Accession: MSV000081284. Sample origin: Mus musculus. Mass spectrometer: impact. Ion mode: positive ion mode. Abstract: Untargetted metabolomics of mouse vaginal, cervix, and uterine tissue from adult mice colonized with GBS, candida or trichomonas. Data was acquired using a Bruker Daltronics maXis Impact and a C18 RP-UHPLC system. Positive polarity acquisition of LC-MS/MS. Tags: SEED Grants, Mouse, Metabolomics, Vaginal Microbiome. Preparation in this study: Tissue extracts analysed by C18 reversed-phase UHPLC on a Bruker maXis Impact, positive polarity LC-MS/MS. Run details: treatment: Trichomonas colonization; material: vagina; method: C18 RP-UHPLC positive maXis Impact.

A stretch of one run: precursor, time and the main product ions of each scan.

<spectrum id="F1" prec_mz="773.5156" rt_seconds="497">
<MZ>120.9662 125.0003 146.9787 164.0081 184.0732 185.0756 186.0801 339.2881 385.2723 519.2666 629.5498 630.5571 631.5071 632.5100 729.4836 730.4885 731.4904 770.5079 770.5986 771.6715 773.5119</MZ>
<int>5.6 2.8 1.4 7.1 100.0 9.6 1.6 1.4 5.0 4.6 3.1 2.1 2.0 1.7 6.8 2.9 2.3 3.4 2.9 1.9 37.7</int>
</spectrum>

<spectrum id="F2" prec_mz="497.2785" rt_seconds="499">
<MZ>158.9605 184.0692 362.2588 441.2186 442.2231 494.5718 495.5664 497.2791</MZ>
<int>3.6 4.6 3.7 32.0 12.8 10.2 5.5 100.0</int>
</spectrum>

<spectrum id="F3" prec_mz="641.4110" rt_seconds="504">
<MZ>255.2319 256.2362 283.2631 284.2683 311.2948 312.3007 318.7043 371.2629 389.2549 638.3909 639.3896 641.4078</MZ>
<int>18.1 3.3 50.4 7.8 13.2 5.4 2.1 1.6 1.5 2.4 28.3 100.0</int>
</spectrum>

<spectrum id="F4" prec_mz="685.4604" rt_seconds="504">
<MZ>283.2638 297.2803 298.2846 311.2939 312.2964 313.3047 398.3640 426.3263 426.8244 682.6367 683.5555 683.6415 685.4583</MZ>
<int>8.9 23.6 3.9 44.8 8.6 3.3 7.6 3.9 3.6 16.2 3.3 17.7 100.0</int>
</spectrum>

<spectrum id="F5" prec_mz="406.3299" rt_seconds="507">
<MZ>321.2083 339.2210 340.2237 341.2268 357.2292 358.2350 360.3224 361.3253 406.3328</MZ>
<int>16.5 100.0 9.3 5.9 23.6 8.9 19.4 4.7 6.5</int>
</spectrum>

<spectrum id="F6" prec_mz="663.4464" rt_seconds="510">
<MZ>184.0734 283.2637 311.2944 661.3948 663.4460</MZ>
<int>6.7 16.9 19.7 4.8 100.0</int>
</spectrum>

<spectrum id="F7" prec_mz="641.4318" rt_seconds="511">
<MZ>117.0929 184.0733 255.2327 256.2342 283.2635 284.2673 285.2679 311.2939 312.2960 389.2531 390.8530 447.2852 638.3809 639.3893 641.4332</MZ>
<int>0.8 1.0 11.9 2.2 35.6 6.1 1.1 10.2 3.0 1.0 1.2 1.0 0.8 5.9 100.0</int>
</spectrum>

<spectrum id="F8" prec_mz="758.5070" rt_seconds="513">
<MZ>86.0958 124.9998 146.9818 184.0735 185.0757 573.4818 577.5213 697.4670 756.5450 758.5076</MZ>
<int>1.5 1.9 3.7 100.0 6.3 1.1 1.9 1.1 2.1 20.0</int>
</spectrum>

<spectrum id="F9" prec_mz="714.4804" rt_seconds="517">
<MZ>137.1323 146.9786 184.0732 185.0740 311.2942 509.4909 575.4304 575.4965 576.4973 577.5139 655.4600 714.4822</MZ>
<int>2.1 2.4 100.0 2.0 4.1 2.5 1.7 15.3 2.6 2.0 3.6 73.2</int>
</spectrum>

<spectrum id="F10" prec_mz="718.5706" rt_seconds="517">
<MZ>124.9995 184.0734 185.0778 186.0785 575.5003 576.5091 577.5120 714.9835 715.4844 715.9896 716.4972 718.5690</MZ>
<int>2.3 100.0 7.5 1.5 6.9 3.7 1.7 13.2 10.6 4.5 1.6 4.4</int>
</spectrum>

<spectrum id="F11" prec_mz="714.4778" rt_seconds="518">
<MZ>125.0014 184.0737 185.0728 311.2994 509.4996 575.5054 576.5085 655.4639 714.4811</MZ>
<int>2.1 100.0 1.6 2.1 4.0 12.6 3.5 2.9 41.5</int>
</spectrum>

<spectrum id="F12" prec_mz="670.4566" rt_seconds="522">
<MZ>117.0913 175.1358 283.2619 284.2663 311.2437 311.2942 312.2975 389.2518 447.2911 667.4058 668.5015 668.6163 670.4547</MZ>
<int>1.7 1.5 29.1 7.2 1.9 20.8 7.2 1.5 1.5 1.5 1.9 11.8 100.0</int>
</spectrum>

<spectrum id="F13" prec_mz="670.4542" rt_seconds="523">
<MZ>184.0728 283.2640 284.2665 311.2929 312.2991 447.2850 625.4044 667.4479 668.6144 670.4542</MZ>
<int>1.4 18.5 4.8 18.9 3.0 1.5 1.1 1.1 7.0 100.0</int>
</spectrum>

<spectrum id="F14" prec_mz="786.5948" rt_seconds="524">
<MZ>86.0952 124.9985 184.0729 185.0762 603.5319 604.5355 605.5436 731.4864 783.5709 784.5770 786.5945</MZ>
<int>1.1 1.7 100.0 6.8 8.6 3.4 2.0 1.2 1.5 1.3 5.6</int>
</spectrum>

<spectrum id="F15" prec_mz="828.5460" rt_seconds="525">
<MZ>125.0007 146.9812 164.9937 184.0726 185.0767 207.9977 623.4960 625.4980 627.5348 645.4827 646.4807 647.4911 649.5029 650.5800 745.4743 746.4789 768.4949 769.3355 769.4719 770.4777 771.4808 773.5193 774.5116 828.5476</MZ>
<int>4.0 37.7 4.0 100.0 6.9 4.9 9.2 3.1 3.7 34.9 18.2 9.5 3.9 3.0 4.3 2.6 2.9 2.5 36.5 20.0 3.9 4.5 3.2 42.9</int>
</spectrum>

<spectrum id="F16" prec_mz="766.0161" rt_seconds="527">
<MZ>86.0949 104.1054 120.9678 124.9987 146.9806 164.0077 184.0728 185.0750 186.0776 201.1705 341.3068 561.5223 577.5151 578.5197 579.5255 601.5061 623.5030 625.5176 626.5162 627.5348 629.5500 707.4929 708.5064 709.5087 762.6038 763.5863 764.4905 766.0142</MZ>
<int>2.2 1.2 1.6 1.1 5.7 3.4 100.0 6.7 1.3 1.1 1.6 2.1 5.0 5.1 1.9 1.6 2.8 5.1 2.3 4.5 2.0 4.7 3.1 1.7 1.6 1.4 2.4 46.9</int>
</spectrum>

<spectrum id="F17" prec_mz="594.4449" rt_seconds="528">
<MZ>86.0955 88.0372 104.1058 124.9993 184.0416 184.0726 186.0773 258.1061 411.3861 576.4352 594.4447</MZ>
<int>3.8 2.6 28.7 3.2 5.8 100.0 3.0 3.6 3.2 5.5 30.8</int>
</spectrum>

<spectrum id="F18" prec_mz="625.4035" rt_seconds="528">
<MZ>331.9548 393.9692 413.9743 415.9672 455.9861 475.9916 477.9844 540.0030 541.0050 558.0131 559.0172 622.0251 623.0287 625.4096</MZ>
<int>1.3 2.2 1.4 1.9 2.0 1.9 5.0 10.5 1.7 4.1 1.2 100.0 24.5 2.1</int>
</spectrum>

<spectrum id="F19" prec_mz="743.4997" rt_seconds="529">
<MZ>86.0962 120.9650 125.0013 146.9824 164.0073 184.0729 185.0748 279.2671 535.5032 536.5074 558.4775 601.5136 602.5189 603.5299 604.5316 605.5470 681.4786 682.4808 683.4752 703.4606 704.4671 740.5502 741.5568 743.4998</MZ>
<int>1.5 1.4 1.4 3.3 2.5 100.0 5.2 1.1 1.1 1.2 1.8 7.5 3.1 2.3 1.1 1.4 4.0 3.6 1.0 2.4 1.3 3.7 2.2 23.5</int>
</spectrum>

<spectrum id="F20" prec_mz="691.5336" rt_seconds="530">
<MZ>124.9997 184.0729 185.0758 311.2930 688.7809 689.1137 689.4511 689.7858 691.5356</MZ>
<int>1.6 100.0 3.5 8.0 14.4 26.0 14.3 3.6 2.0</int>
</spectrum>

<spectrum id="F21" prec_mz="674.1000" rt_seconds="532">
<MZ>184.0695 311.2543 670.4479 670.9538 671.4542 671.9600 674.1051</MZ>
<int>5.2 8.0 52.4 100.0 54.6 24.9 58.9</int>
</spectrum>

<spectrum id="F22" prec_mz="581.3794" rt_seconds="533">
<MZ>184.0792 226.9468 240.9193 397.3643 581.3792</MZ>
<int>5.5 4.1 6.1 5.1 100.0</int>
</spectrum>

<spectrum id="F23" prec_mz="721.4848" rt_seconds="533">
<MZ>124.9998 184.0728 185.0757 203.1836 279.2672 361.2715 362.2737 364.2626 542.4847 583.5066 666.4736 681.4779 686.4503 718.5712 719.5754 721.4841</MZ>
<int>1.6 100.0 5.9 2.0 2.2 13.4 2.3 3.0 1.1 1.6 1.3 1.8 1.1 4.5 3.5 26.2</int>
</spectrum>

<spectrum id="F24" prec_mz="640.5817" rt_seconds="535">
<MZ>255.2297 256.2344 283.2623 284.2668 285.2679 311.2943 312.2914 640.5840</MZ>
<int>38.9 6.0 100.0 26.2 2.5 33.9 5.0 35.7</int>
</spectrum>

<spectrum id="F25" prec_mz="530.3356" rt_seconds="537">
<MZ>527.3900 528.3230 528.3897 530.3334</MZ>
<int>43.1 21.8 20.1 100.0</int>
</spectrum>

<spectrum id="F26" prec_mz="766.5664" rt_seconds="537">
<MZ>85.0990 86.0951 97.1020 109.1007 111.1175 146.9812 164.0080 164.9904 184.0728 185.0762 561.5233 562.5217 563.5388 583.5004 584.5093 585.4589 625.5143 627.5333 705.4833 706.4778 707.3223 707.4929 708.4966 709.4988 710.5138 764.5062 764.5422 766.5652</MZ>
<int>1.7 7.7 2.8 2.2 1.5 43.4 3.2 6.3 100.0 7.1 19.9 7.4 1.8 9.6 2.9 1.5 1.5 4.3 1.9 2.3 1.4 74.6 32.6 8.2 1.8 2.0 2.6 61.3</int>
</spectrum>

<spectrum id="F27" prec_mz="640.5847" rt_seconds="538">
<MZ>184.0750 255.2315 256.2324 283.2060 283.2612 284.2672 285.2677 311.2923 312.2950 447.2890 615.4069 615.7292 616.0867 616.7412 640.5815</MZ>
<int>1.4 34.7 5.7 1.7 100.0 17.8 3.5 27.5 9.1 1.3 1.8 2.9 1.8 1.3 29.2</int>
</spectrum>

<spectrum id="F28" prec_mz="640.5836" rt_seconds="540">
<MZ>255.2309 256.2340 264.2659 283.2624 284.2655 285.2712 311.2282 311.2928 312.2964 389.2480 433.2530 615.4003 615.7311 616.4029 640.5822</MZ>
<int>36.3 7.5 1.7 100.0 24.0 1.9 2.2 35.1 4.6 2.4 1.9 3.3 1.9 2.5 42.9</int>
</spectrum>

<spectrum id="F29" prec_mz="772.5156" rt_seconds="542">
<MZ>86.0942 125.0013 146.9815 164.0115 184.0727 185.0752 729.4847 756.5480 769.4742 769.5881 770.4880 770.5971 772.5167</MZ>
<int>1.2 1.8 1.4 1.4 100.0 4.6 2.5 1.2 2.5 1.2 2.2 6.6 27.2</int>
</spectrum>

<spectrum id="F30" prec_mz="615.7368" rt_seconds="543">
<MZ>557.3529 615.7355</MZ>
<int>6.7 100.0</int>
</spectrum>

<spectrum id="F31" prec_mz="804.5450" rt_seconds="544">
<MZ>86.0951 124.9995 146.9807 147.9859 157.1012 164.9920 184.0727 185.0745 207.9990 313.2697 478.3251 489.2339 599.5009 600.5003 603.5298 621.4798 622.4827 623.4853 625.5163 681.4804 745.4727 746.4768 747.4796 749.5015 750.5218 772.5308 804.5438</MZ>
<int>7.1 1.8 31.7 1.0 1.0 2.7 100.0 4.4 1.5 2.7 1.5 2.0 5.4 3.0 2.9 32.2 14.5 3.8 3.9 1.0 24.6 11.9 3.1 2.9 1.3 1.2 41.5</int>
</spectrum>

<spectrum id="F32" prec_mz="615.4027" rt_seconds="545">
<MZ>534.3302 615.4038</MZ>
<int>4.3 100.0</int>
</spectrum>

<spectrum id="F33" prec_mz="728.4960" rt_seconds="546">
<MZ>95.0841 146.9822 184.0721 280.2691 306.2785 307.3006 337.2719 338.2730 339.2869 340.2900 361.2694 362.2746 392.2872 523.4706 542.4815 545.4463 585.5166 586.5252 587.5347 589.5428 668.4909 669.4407 670.4437 725.4775 725.5434 725.8280 726.5411 728.4935</MZ>
<int>4.5 9.9 80.1 3.6 4.3 4.6 47.4 9.5 39.6 9.7 8.2 4.6 7.4 4.0 3.9 4.5 5.3 3.8 4.6 4.0 5.2 7.1 3.8 3.9 3.6 6.4 3.8 100.0</int>
</spectrum>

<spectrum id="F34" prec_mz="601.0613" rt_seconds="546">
<MZ>534.3170 598.3971 598.8979 599.3928 601.0603</MZ>
<int>13.2 9.8 4.5 4.1 100.0</int>
</spectrum>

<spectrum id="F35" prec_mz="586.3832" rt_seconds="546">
<MZ>313.1913 447.2929 545.3506 563.3692 586.3841</MZ>
<int>4.0 4.7 4.1 4.7 100.0</int>
</spectrum>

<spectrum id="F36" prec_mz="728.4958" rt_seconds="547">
<MZ>121.1012 135.1140 146.9817 184.0724 185.0772 294.3124 307.2989 337.2706 338.2753 339.2879 340.2898 361.2717 362.2727 390.2740 392.2875 523.4641 542.4745 545.4502 585.5255 586.5281 589.4955 589.5411 668.4915 669.4434 725.4371 725.8091 726.5247 728.4919</MZ>
<int>3.9 2.0 6.3 37.5 2.5 1.9 2.8 26.5 6.4 26.1 6.4 3.5 2.8 1.8 4.6 3.1 2.4 3.7 3.9 2.3 2.1 2.4 1.8 3.4 2.4 1.9 2.9 100.0</int>
</spectrum>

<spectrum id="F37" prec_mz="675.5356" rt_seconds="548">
<MZ>86.0955 104.1066 124.9994 184.0721 185.0743 186.0780 338.3372 505.3241 649.4236 649.7601 650.0873 650.4138 673.4323 673.7545</MZ>
<int>2.1 1.4 1.7 100.0 6.0 2.5 1.5 1.3 1.4 3.9 1.8 1.4 2.8 1.3</int>
</spectrum>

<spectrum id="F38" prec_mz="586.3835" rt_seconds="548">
<MZ>545.3535 554.3674 558.0266 586.3835</MZ>
<int>5.2 4.6 4.9 100.0</int>
</spectrum>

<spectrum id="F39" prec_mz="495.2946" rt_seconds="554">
<MZ>90.9762 158.9622 184.0738 226.9471 270.3118 495.2951</MZ>
<int>3.4 1.8 1.9 3.1 1.7 100.0</int>
</spectrum>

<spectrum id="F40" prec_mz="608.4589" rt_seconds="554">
<MZ>86.0961 104.1062 105.1082 124.9973 184.0722 185.0750 258.1057 425.3952 590.4497 605.3911 605.7313 606.0654 606.4030 608.4600</MZ>
<int>2.2 26.2 1.7 3.1 100.0 7.2 1.8 1.8 5.4 6.1 5.9 3.8 1.1 40.4</int>
</spectrum>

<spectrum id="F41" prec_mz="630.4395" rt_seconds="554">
<MZ>86.0965 104.1059 146.9815 158.9639 226.9490 425.3923 426.3968 527.3458 571.3661 572.3710 573.3725 605.4125 630.4373</MZ>
<int>2.5 31.0 13.4 1.6 1.8 10.9 1.9 2.5 100.0 33.3 6.7 1.7 20.7</int>
</spectrum>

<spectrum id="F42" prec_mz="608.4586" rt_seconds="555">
<MZ>86.0952 104.1064 105.1087 124.9993 184.0720 185.0747 186.0749 258.1070 425.3946 426.4042 590.4496 591.4438 605.3938 605.7301 606.0648 606.3923 608.4590</MZ>
<int>2.9 23.1 1.3 3.6 100.0 6.9 1.0 3.5 3.1 1.2 4.9 2.5 7.5 6.7 3.4 1.7 34.3</int>
</spectrum>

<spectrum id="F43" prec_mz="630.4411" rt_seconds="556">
<MZ>86.0949 104.1061 105.1090 146.9808 164.9931 184.0741 226.9494 425.3935 426.3983 527.3146 571.2296 571.3680 572.3684 573.3717 575.3234 605.3898 606.0695 630.4385</MZ>
<int>5.9 32.3 3.2 15.7 1.9 1.6 4.7 5.9 4.3 1.6 1.4 100.0 36.1 7.0 1.5 1.6 1.7 34.4</int>
</spectrum>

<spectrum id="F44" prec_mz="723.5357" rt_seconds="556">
<MZ>81.0691 86.0953 95.0850 123.1155 146.9803 164.0065 184.0723 185.0768 305.2789 337.2706 339.2870 359.2545 361.2711 540.4695 541.4736 542.4790 544.4641 585.5092 664.4614 665.4631 666.4595 668.4567 669.4408 679.4648 698.1176 698.4593 698.7891 723.5334</MZ>
<int>5.7 11.0 5.0 4.9 38.0 6.2 64.5 7.0 5.5 23.1 21.6 6.4 10.7 100.0 38.9 8.2 11.7 11.0 82.0 46.2 6.5 15.7 7.8 5.5 9.7 11.2 9.8 65.8</int>
</spectrum>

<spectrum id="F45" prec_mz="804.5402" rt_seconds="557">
<MZ>86.0953 95.0841 124.9998 146.9805 164.9914 184.0719 185.0748 207.9962 313.2716 314.2772 441.2380 478.3239 489.2337 599.5001 600.4992 603.5283 621.4774 622.4835 623.4851 625.5071 745.4702 746.4732 747.4827 749.4941 801.5397 802.0367 802.5358 804.5412</MZ>
<int>3.6 1.2 2.7 31.0 1.7 100.0 4.5 1.3 3.6 1.2 1.0 1.5 2.5 7.2 4.2 2.2 39.4 17.8 3.8 2.3 30.8 13.8 2.8 2.2 14.1 16.1 7.0 44.4</int>
</spectrum>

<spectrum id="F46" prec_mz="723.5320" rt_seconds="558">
<MZ>86.0956 120.9647 121.0978 146.9806 164.0065 184.0729 185.0775 337.2700 338.2761 339.2880 361.2719 500.4779 518.4936 540.4683 541.4743 542.4694 585.5269 664.4614 665.4604 666.4690 668.4533 669.4552 679.4715 698.1188 698.4568 698.7844 699.1138 723.5325</MZ>
<int>9.2 6.7 5.7 32.4 6.7 68.8 11.2 16.3 5.1 22.6 10.2 4.6 8.4 99.9 39.6 7.9 5.4 100.0 35.8 6.4 14.3 7.1 6.1 8.1 6.4 5.2 7.6 45.5</int>
</spectrum>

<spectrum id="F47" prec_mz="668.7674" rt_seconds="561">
<MZ>158.9599 184.0692 226.9475 283.2617 284.2597 311.2908 312.2995 666.0687 666.4071 666.7502 668.7695</MZ>
<int>3.8 4.4 6.6 82.6 8.9 74.1 9.6 7.0 6.4 5.2 100.0</int>
</spectrum>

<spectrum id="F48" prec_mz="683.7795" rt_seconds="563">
<MZ>283.2600 297.2767 298.2805 311.2924 312.2941 398.3579 683.7780</MZ>
<int>39.7 79.2 12.7 100.0 25.7 3.9 98.6</int>
</spectrum>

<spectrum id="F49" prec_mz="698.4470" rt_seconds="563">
<MZ>86.0953 104.1061 124.9995 146.9797 184.0714 185.0742 226.9498 311.2255 311.2915 312.2948 313.2766 337.2696 338.2716 339.2885 364.2625 514.4727 571.3679 572.3664 630.4371 631.4451 696.5177 696.6404 698.4525</MZ>
<int>1.6 2.2 3.3 1.8 100.0 4.8 1.8 1.3 67.4 12.2 1.2 3.7 1.0 1.2 1.1 1.1 3.8 1.5 3.7 1.6 1.1 15.4 14.8</int>
</spectrum>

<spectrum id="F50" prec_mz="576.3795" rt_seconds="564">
<MZ>573.4852 576.3793</MZ>
<int>10.0 100.0</int>
</spectrum>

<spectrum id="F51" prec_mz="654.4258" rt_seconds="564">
<MZ>269.2440 283.2607 297.2779 298.2873 311.2901 370.3350 398.3560 597.3820 635.4108 651.7386 654.4268</MZ>
<int>6.8 26.4 8.5 4.9 25.0 3.7 3.4 6.1 3.7 4.9 100.0</int>
</spectrum>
